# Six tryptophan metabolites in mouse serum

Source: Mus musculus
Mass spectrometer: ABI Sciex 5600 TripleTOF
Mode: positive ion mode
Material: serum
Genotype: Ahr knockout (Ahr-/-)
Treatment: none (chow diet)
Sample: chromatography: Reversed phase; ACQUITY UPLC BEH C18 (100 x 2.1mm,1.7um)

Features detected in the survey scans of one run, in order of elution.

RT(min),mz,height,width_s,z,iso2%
0.61,263.9011,6.6e1,26,-,-
0.61,277.8614,6.2e1,36,-,-
0.61,179.0682,4.8e1,18,-,-
0.61,236.8366,3.8e1,23,-,-
0.61,400.1668,3.7e1,23,-,-
0.61,168.9193,3.6e1,10,-,-
0.65,341.0920,8.7e1,44,-,-
0.65,257.1466,7.8e1,18,-,-
0.69,355.1099,6.1e1,41,-,-
0.69,191.1050,5.4e1,39,-,-
0.69,411.7541,5.0e1,41,-,-
0.69,98.9826,3.0e1,18,-,-
0.74,359.2034,5.6e1,39,-,-
0.78,194.1172,9.6e2,10,-,-
0.82,279.0935,1.4e2,26,-,-
0.82,174.9528,1.3e2,16,-,-
0.82,172.9563,5.1e1,44,-,-
0.82,77.3430,3.8e1,34,-,-
0.91,146.1649,1.2e3,8,-,-
0.95,156.0766,7.5e2,18,-,-
1.08,207.1972,8.9e2,8,-,-
1.12,127.0391,1.1e3,8,-,-
1.12,126.0221,9.7e2,8,-,-
1.12,85.0286,8.3e2,8,-,-
1.21,197.0523,2.2e2,18,-,-
1.21,370.0757,1.9e2,16,-,-
1.25,68.0115,8.5e2,13,-,-
1.25,157.0107,7.5e2,8,-,-
1.30,139.0500,2.3e2,21,-,-
1.34,219.0975,1.2e3,13,-,-
1.34,112.0495,7.9e2,18,-,-
1.34,189.1232,7.5e2,10,-,-
1.34,133.0607,5.1e2,10,-,-
1.34,115.0497,5.0e2,10,-,-
1.34,330.0742,4.6e2,28,-,-
1.34,241.0803,4.5e2,16,-,-
1.34,332.9583,3.2e2,16,-,-
1.34,175.1187,2.6e2,28,-,-
1.38,310.9722,1.2e3,8,-,-
1.38,246.9306,8.1e2,8,-,-
1.38,314.1222,7.5e2,18,-,-
1.38,55.0540,4.1e2,10,-,-
1.38,390.0101,3.9e2,18,-,-
1.43,405.0275,9.2e2,10,-,-
1.43,148.0963,2.8e2,10,-,-
1.47,429.0250,7.2e2,8,-,-
1.47,378.9355,7.2e2,16,-,-
1.47,472.9871,6.9e2,21,-,-
1.47,404.9986,3.9e2,21,-,-
1.47,432.0123,3.6e2,21,-,-
1.47,53.0131,3.1e2,41,-,-
1.47,147.1138,2.3e2,18,-,-
1.51,291.9884,1.1e3,13,-,-
1.51,382.0190,7.6e2,18,-,-
1.51,171.0263,6.6e2,10,-,-
1.51,427.0172,4.8e2,31,-,-
1.51,333.9828,4.6e2,13,-,-
1.51,263.9564,3.2e2,18,-,-
1.56,205.9867,1.1e3,13,-,-
1.56,287.9801,6.5e2,18,-,-
1.56,135.0017,4.9e2,10,-,-
1.56,351.0541,4.5e2,10,-,-
1.56,139.0025,4.4e2,26,-,-
1.56,245.9819,4.4e2,10,-,-
1.60,234.9892,1.2e3,13,-,-
1.60,351.0069,5.8e2,18,-,-
1.60,203.4833,4.9e2,13,-,-
1.60,113.9631,4.6e2,36,-,-
1.60,315.1269,3.6e2,18,-,-
1.60,217.0228,3.5e2,21,-,-
1.64,304.1506,1.3e3,13,-,-
1.64,332.0978,5.6e2,18,-,-
1.64,56.0494,5.6e2,10,-,-
1.64,68.9956,3.5e2,18,-,-
1.64,129.0173,3.4e2,21,-,-
1.64,282.9312,2.5e2,16,-,-
1.64,111.0079,2.2e2,23,-,-
1.69,343.1598,1.1e3,16,-,-
1.69,309.0844,9.7e2,8,-,-
1.69,435.9747,5.1e2,21,-,-
1.73,711.1261,1.2e3,8,-,-
1.73,538.1252,1.0e3,13,-,-
1.73,84.0443,6.5e2,13,-,-
1.73,359.8339,5.6e2,13,-,-
1.73,309.1338,3.1e2,16,-,-
1.73,384.2509,1.3e2,28,-,-
1.82,162.0751,5.0e2,21,-,-
1.86,162.9976,1.3e3,10,-,-
1.86,319.9827,1.0e3,8,-,-
1.86,213.9793,6.2e2,10,-,-
1.86,288.9842,3.3e2,16,-,-
1.86,230.9852,2.6e2,13,-,-
1.86,156.9801,2.0e2,10,-,-
1.86,262.9843,1.0e2,10,-,-
1.90,353.0176,6.2e2,8,-,-
1.90,241.1549,3.7e2,28,-,-
1.90,327.0801,3.2e2,13,-,-
1.90,431.9047,2.9e2,8,-,-
1.90,204.0573,2.1e2,13,-,-
1.90,213.1234,2.0e2,18,-,-
1.90,413.2661,1.7e2,18,-,-
1.90,197.9863,1.4e2,8,-,-
1.90,205.0521,1.1e2,13,-,-
1.90,336.1300,1.0e2,13,-,-
1.90,169.0367,7.5e1,13,-,-
1.94,452.1889,3.9e2,10,-,-
1.99,243.0843,3.9e2,13,-,-
1.99,291.9536,1.6e2,10,-,-
1.99,210.9254,1.1e2,16,-,-
1.99,191.0398,8.1e1,13,-,-
2.03,141.9586,1.0e3,16,-,-
2.03,97.9684,3.4e2,16,-,-
2.03,55.0097,1.4e2,18,-,-
2.03,55.9341,1.1e2,106,-,-
2.12,231.0855,1.1e3,8,-,-
2.12,469.1375,7.9e2,10,2,-
2.12,108.0806,5.0e2,8,-,-
2.12,288.1200,1.3e2,16,-,-
2.12,309.2045,1.1e2,21,-,-
2.16,113.0346,1.1e3,8,-,-
2.16,367.0694,9.1e2,8,-,-
2.16,237.0869,1.8e2,8,-,-
2.16,171.0639,1.5e2,13,-,-
2.20,154.0835,1.1e3,10,-,-
2.20,127.0370,9.9e2,10,-,-
2.20,204.9794,5.4e2,10,-,-
2.20,136.0619,5.1e2,16,-,-
2.20,140.0684,4.9e2,13,-,-
2.20,393.1091,4.8e2,13,-,-
2.20,455.0919,4.5e2,10,-,-
2.20,203.9719,4.0e2,26,-,-
2.20,386.1144,3.3e2,13,-,-
2.20,87.0438,2.2e2,21,-,-
2.20,306.0048,2.1e2,16,-,-
2.20,420.1563,1.8e2,18,-,-
2.20,364.0682,1.6e2,13,-,-
2.20,349.9957,1.0e2,18,-,-
2.20,372.1070,8.2e1,21,-,-
2.20,114.0917,6.2e1,18,-,-
2.20,363.0772,5.8e1,21,-,-
2.25,152.0565,1.3e3,8,-,-
2.25,285.1027,4.7e2,13,-,-
2.25,335.1249,3.9e2,16,-,-
2.25,345.0158,2.8e2,21,-,-
2.25,115.0101,1.9e2,13,-,-
2.25,302.0962,1.6e2,16,-,-
2.25,184.9841,1.6e2,34,-,-
2.25,157.9654,1.6e2,18,-,-
2.25,202.9511,1.6e2,18,-,-
2.29,291.1037,8.4e2,10,-,-
2.29,428.0802,4.9e2,16,-,-
2.29,392.2871,2.0e2,21,-,-
2.29,161.0966,9.5e1,26,-,-
2.29,143.0815,9.5e1,18,-,-
2.33,307.0447,7.1e2,13,-,-
2.33,86.0600,3.8e2,10,-,-
2.33,185.0421,3.1e2,23,-,-
2.33,139.0013,7.8e1,26,-,-
2.38,175.0478,8.8e2,10,-,-
2.38,200.0000,1.8e2,18,-,-
2.38,59.0494,1.3e2,21,-,-
2.38,55.0074,9.5e1,16,-,-
2.38,206.9797,8.6e1,16,-,-
2.42,128.0704,4.5e2,16,-,-
2.42,129.0666,2.7e2,13,-,-
2.42,109.0756,1.7e2,10,-,-
2.42,284.8728,1.2e2,23,-,-
2.42,185.9627,8.7e1,18,-,-
2.46,154.0838,1.4e3,10,-,-
2.46,276.1465,6.2e2,10,-,-
2.46,176.0644,4.7e2,8,-,-
2.46,167.4173,2.7e2,10,-,-
2.46,135.4495,2.6e2,23,-,-
2.46,217.1081,2.5e2,16,-,-
2.46,387.8477,1.2e2,23,-,-
2.46,388.9437,1.0e2,23,-,-
2.46,110.0090,7.7e1,23,-,-
2.51,205.0540,2.7e2,10,-,-
2.51,142.9387,2.5e2,21,-,-
2.51,91.0540,8.8e1,41,-,-
2.51,121.0646,7.6e1,16,-,-
2.55,184.0594,1.6e2,10,-,-
2.59,351.1817,8.2e2,8,-,-
2.59,199.0845,5.4e2,8,-,-
2.64,117.9341,3.2e2,10,-,-
2.64,115.0542,1.7e2,10,-,-
2.64,208.9443,1.6e2,28,-,-
2.64,182.0848,5.9e1,21,-,-
2.68,113.1067,3.0e2,8,-,-
2.68,159.9636,1.9e2,23,-,-
2.68,195.9131,1.5e2,36,-,-
2.68,119.0873,1.5e2,21,-,-
2.68,75.0441,7.3e1,16,-,-
2.72,334.0456,1.0e2,26,-,-
2.72,249.1842,1.0e2,26,-,-
2.76,221.0925,1.2e3,23,-,-
2.76,296.1604,1.1e3,13,-,-
2.76,230.1387,4.7e2,8,-,-
2.76,307.5852,2.2e2,26,-,-
2.76,149.0205,2.1e2,18,-,-
